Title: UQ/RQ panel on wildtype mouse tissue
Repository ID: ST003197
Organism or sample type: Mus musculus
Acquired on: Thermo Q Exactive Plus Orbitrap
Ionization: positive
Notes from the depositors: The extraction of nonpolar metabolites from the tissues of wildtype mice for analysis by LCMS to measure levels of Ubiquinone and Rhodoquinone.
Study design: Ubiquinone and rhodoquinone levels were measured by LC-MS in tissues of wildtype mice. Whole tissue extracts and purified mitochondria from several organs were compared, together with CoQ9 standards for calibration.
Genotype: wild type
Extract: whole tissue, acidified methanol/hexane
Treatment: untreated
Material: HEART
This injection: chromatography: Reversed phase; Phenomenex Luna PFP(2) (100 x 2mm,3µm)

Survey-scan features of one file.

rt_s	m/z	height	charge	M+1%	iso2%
647	846.624	1.3e4	1	61	-
647	702.540	1.5e4	-	-	-
648	870.699	1.7e4	-	-	-
648	817.716	1.7e4	-	-	-
648	846.626	1.3e4	-	-	-
649	858.523	1.3e4	-	-	-
650	844.695	2.4e4	-	-	-
651	820.591	1.9e4	-	-	-
651	817.698	1.4e4	-	-	-
651	907.618	1.2e4	-	-	-
652	801.683	1.5e4	-	-	-
652	829.551	1.4e4	-	-	-
653	833.591	1.5e4	-	-	-
653	880.603	1.9e4	-	-	-
653	780.571	2.5e4	-	-	-
654	833.599	1.5e4	-	-	-
654	845.678	1.3e4	-	-	-
656	817.713	1.4e4	-	-	-
657	846.469	1.9e4	-	-	-
657	848.473	1.7e4	-	-	-
658	946.485	1.7e4	1	59	-
658	911.556	1.2e4	1	58	-
659	847.472	1.6e4	-	-	-
660	911.549	1.4e4	-	-	-
661	863.557	1.4e4	-	-	-
661	817.715	1.5e4	-	-	-
661	902.590	1.7e4	-	-	-
662	814.557	2.6e4	-	-	-
662	833.594	1.4e4	-	-	-
663	902.582	1.8e4	-	-	-
665	730.568	1.3e4	-	-	-
665	844.673	1.9e4	-	-	-
666	817.716	1.5e4	-	-	-
667	814.533	3.3e4	-	-	-
668	703.546	1.2e4	-	-	-
669	801.692	1.4e4	-	-	-
669	817.701	1.3e4	-	-	-
669	902.586	1.7e4	-	-	-
670	844.696	2.0e4	-	-	-
670	817.717	1.3e4	-	-	-
671	844.672	1.6e4	-	-	-
672	902.591	1.6e4	-	-	-
672	817.701	1.6e4	-	-	-
673	860.525	1.2e4	-	-	-
676	817.715	1.6e4	-	-	-
676	819.594	1.7e4	-	-	-
677	829.553	1.5e4	-	-	-
678	703.548	1.3e4	-	-	-
678	779.572	2.4e4	-	-	-
678	902.585	1.8e4	-	-	-
682	801.690	1.4e4	-	-	-
683	829.553	1.5e4	-	-	-
683	708.498	1.7e4	-	-	-
687	870.707	1.3e4	1	43	-
688	801.680	1.3e4	-	-	-
689	769.564	1.9e4	-	-	-
